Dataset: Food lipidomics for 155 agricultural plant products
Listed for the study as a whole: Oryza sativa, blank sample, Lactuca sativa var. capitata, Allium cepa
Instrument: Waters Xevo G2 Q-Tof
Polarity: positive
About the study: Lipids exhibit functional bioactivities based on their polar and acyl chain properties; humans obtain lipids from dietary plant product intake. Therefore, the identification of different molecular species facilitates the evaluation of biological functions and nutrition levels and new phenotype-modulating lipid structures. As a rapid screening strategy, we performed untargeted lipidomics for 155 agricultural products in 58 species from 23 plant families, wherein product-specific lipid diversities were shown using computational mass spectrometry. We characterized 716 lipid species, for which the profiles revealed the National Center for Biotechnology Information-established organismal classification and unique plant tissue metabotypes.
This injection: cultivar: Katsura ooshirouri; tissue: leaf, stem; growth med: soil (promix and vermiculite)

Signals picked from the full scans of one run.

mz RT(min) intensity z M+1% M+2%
138.0554 0.27 3.8e2 - - -
195.0659 0.29 1.4e3 - - -
235.0808 0.29 1.2e3 - - -
207.0511 0.29 1.1e3 - - -
212.1176 0.29 7.6e2 - - -
307.0783 0.29 7.0e2 - - -
755.1736 0.29 6.6e2 - - -
397.0884 0.29 5.9e2 - - -
577.1678 0.29 5.0e2 - - -
147.0456 0.29 3.3e2 - - -
295.0984 0.29 3.2e2 - - -
305.1662 0.31 7.4e2 - - -
205.0971 0.31 6.3e2 - - -
150.0781 0.31 5.6e2 - - -
379.1003 0.31 5.0e2 - - -
118.0894 0.31 4.8e2 - - -
207.1616 0.31 4.6e2 - - -
436.1194 0.31 4.2e2 - - -
743.2166 0.31 4.2e2 - - -
467.2007 0.32 1.5e3 - - -
171.1495 0.32 1.3e3 - - -
549.2364 0.32 1.3e3 - - -
223.1339 0.32 1.0e3 - - -
579.2419 0.32 7.1e2 - - -
182.0490 0.32 5.9e2 - - -
207.1504 0.32 5.4e2 - - -
313.0783 0.32 4.2e2 - - -
200.0712 0.35 8.3e2 - - -
207.0641 0.35 8.0e2 - - -
197.1154 0.35 7.9e2 - - -
225.1465 0.35 1.2e3 - - -
229.1422 0.35 6.5e2 - - -
464.2390 0.35 5.1e2 - - -
155.1054 0.35 3.8e2 - - -
163.1353 0.35 3.7e2 - - -
237.1801 0.35 3.2e2 - - -
226.1428 0.35 3.0e2 - - -
209.1523 0.36 5.8e2 - - -
231.1603 0.36 5.3e2 - - -
276.1973 0.36 5.3e2 - - -
170.1348 0.37 4.7e2 - - -
180.0982 0.38 6.2e2 - - -
128.1060 0.38 3.9e2 - - -
258.1162 0.38 3.4e2 - - -
178.1263 0.39 9.1e2 - - -
173.1206 0.39 5.7e2 - - -
247.0629 0.40 5.7e2 - - -
183.1420 0.40 3.9e2 - - -
114.0921 0.40 3.6e2 - - -
241.1460 0.40 3.1e2 - - -
147.9322 0.40 8.1e2 - - -
199.1694 0.40 3.6e2 - - -
269.2022 0.41 1.2e3 - - -
268.1926 0.41 7.5e2 - - -
170.1270 0.41 5.6e2 - - -
197.0016 0.41 4.9e2 - - -
178.1205 0.41 3.9e2 - - -
207.1658 0.41 3.8e2 - - -
267.1800 0.41 1.1e3 - - -
181.1200 0.41 4.8e2 - - -
283.1754 0.41 4.3e2 - - -
188.9636 0.41 4.0e2 - - -
169.1325 0.41 3.4e2 - - -
208.1314 0.42 3.7e2 - - -
779.1812 0.43 3.4e2 - - -
217.0524 0.43 1.3e3 - - -
180.1032 0.43 4.7e2 - - -
182.0546 0.44 4.8e2 - - -
365.0813 0.44 9.1e2 - - -
190.9565 0.44 6.8e2 - - -
149.0236 0.44 3.8e2 - - -
181.1251 0.44 9.6e2 - - -
199.1319 0.44 7.1e2 - - -
144.9815 0.44 5.1e2 - - -
118.0848 0.44 3.6e2 - - -
182.9860 0.44 3.4e2 - - -
391.2863 0.44 3.1e2 - - -
178.1231 0.45 6.1e2 - - -
155.9694 0.45 4.6e2 - - -
267.1859 0.45 1.1e3 - - -
758.1920 0.45 6.4e2 - - -
155.9742 0.45 6.3e2 - - -
335.1953 0.45 3.6e2 - - -
169.1351 0.46 5.0e2 - - -
141.9590 0.46 4.1e2 - - -
180.1051 0.46 3.3e2 - - -
365.0897 0.46 7.3e2 - - -
213.1015 0.46 4.9e2 - - -
181.1214 0.47 1.1e3 - - -
149.9270 0.47 5.4e2 - - -
177.0601 0.47 4.0e2 - - -
199.1761 0.48 8.1e2 - - -
144.9842 0.48 7.9e2 - - -
188.9586 0.48 7.3e2 - - -
171.1510 0.48 6.6e2 - - -
170.1263 0.48 3.7e2 - - -
169.1338 0.49 6.1e2 - - -
268.1902 0.49 9.5e2 - - -
283.1545 0.49 6.7e2 - - -
149.0230 0.49 5.1e2 - - -
114.0892 0.49 3.0e2 - - -
811.1331 0.49 3.0e2 - - -
149.0185 0.50 7.6e2 - - -
270.2012 0.50 4.6e2 - - -
251.1833 0.50 3.1e2 - - -
283.1714 0.51 5.8e2 - - -
181.1266 0.51 5.8e2 - - -
215.1543 0.51 3.5e2 - - -
141.0905 0.51 3.2e2 - - -
177.0531 0.51 3.0e2 - - -
190.9561 0.52 6.6e2 - - -
149.0270 0.52 3.5e2 - - -
258.1231 0.53 5.3e2 - - -
215.1573 0.53 3.9e2 - - -
147.9323 0.54 7.4e2 - - -
177.0562 0.54 5.2e2 - - -
758.2047 0.54 3.0e2 - - -
170.1290 0.54 4.8e2 - - -
199.1818 0.55 6.8e2 - - -
249.2058 0.56 9.3e2 - - -
171.1468 0.56 7.6e2 - - -
204.1358 0.56 3.9e2 - - -
249.2006 0.56 7.5e2 - - -
181.0446 0.56 5.7e2 - - -
173.1531 0.56 4.2e2 - - -
170.1320 0.57 4.6e2 - - -
197.0068 0.57 5.2e2 - - -
199.1313 0.57 4.5e2 - - -
163.0445 0.57 3.3e2 - - -
251.1662 0.57 3.1e2 - - -
188.9568 0.59 6.7e2 - - -
170.1275 0.59 5.8e2 - - -
111.0913 0.59 3.8e2 - - -
199.1713 0.60 4.2e2 - - -
169.1345 0.60 3.4e2 - - -
149.9321 0.60 9.2e2 - - -
171.1488 0.60 8.6e2 - - -
147.9289 0.61 1.2e3 - - -
184.0990 0.62 4.4e2 - - -
757.1835 0.63 3.6e2 - - -
207.1549 0.63 3.4e2 - - -
274.2777 0.63 4.2e2 - - -
288.2900 0.63 3.6e2 - - -
114.0922 0.63 3.3e2 - - -
197.0007 0.64 4.3e2 - - -
128.1089 0.64 3.6e2 - - -
199.1697 0.65 4.0e2 - - -
226.2012 0.65 3.5e2 - - -
190.9582 0.66 7.4e2 - - -
170.1315 0.66 5.4e2 - - -
185.1058 0.68 6.6e2 - - -
184.1030 0.68 3.9e2 - - -
196.9971 0.68 5.5e2 - - -
181.1241 0.68 5.3e2 - - -
146.9794 0.68 4.9e2 - - -
129.1027 0.68 4.7e2 - - -
230.2465 0.68 3.4e2 - - -
190.9621 0.69 4.1e2 - - -
274.2727 0.69 6.0e2 - - -
199.1731 0.69 4.6e2 - - -
241.2172 0.70 7.5e2 - - -
147.9264 0.71 3.8e2 - - -
199.1689 0.71 3.7e2 - - -
288.2889 0.73 8.4e2 - - -
274.2662 0.73 4.3e2 - - -
129.1057 0.74 3.3e2 - - -
183.1447 0.74 3.2e2 - - -
230.2481 0.74 4.7e2 - - -
149.9287 0.75 7.5e2 - - -
155.9784 0.75 3.1e2 - - -
757.1891 0.75 3.6e2 - - -
213.1464 0.76 6.9e2 - - -
283.1766 0.76 5.4e2 - - -
219.1649 0.76 3.4e2 - - -
218.1536 0.76 1.2e3 - - -
202.1244 0.76 1.1e3 - - -
188.9625 0.76 4.9e2 - - -
182.9869 0.76 3.3e2 - - -
171.1472 0.77 8.4e2 - - -
391.2750 0.77 3.9e2 - - -
197.0016 0.77 5.1e2 - - -
149.0191 0.77 4.1e2 - - -
270.2023 0.78 8.8e2 - - -
190.9462 0.79 4.3e2 - - -
151.1211 0.79 3.1e2 - - -
188.9565 0.81 7.3e2 - - -
230.2450 0.83 3.0e2 - - -
288.2899 0.84 1.1e3 - - -
111.0929 0.85 3.2e2 - - -
289.2849 0.88 3.5e2 - - -
147.9317 0.88 9.8e2 - - -
153.1269 0.88 3.4e2 - - -
294.2109 0.88 3.6e2 - - -
199.1686 0.89 7.0e2 - - -
171.1478 0.89 6.1e2 - - -
209.1882 0.89 3.2e2 - - -
146.9799 0.89 3.0e2 - - -
169.1349 0.90 4.7e2 - - -
185.1507 0.91 4.2e2 - - -
190.9562 0.91 7.4e2 - - -
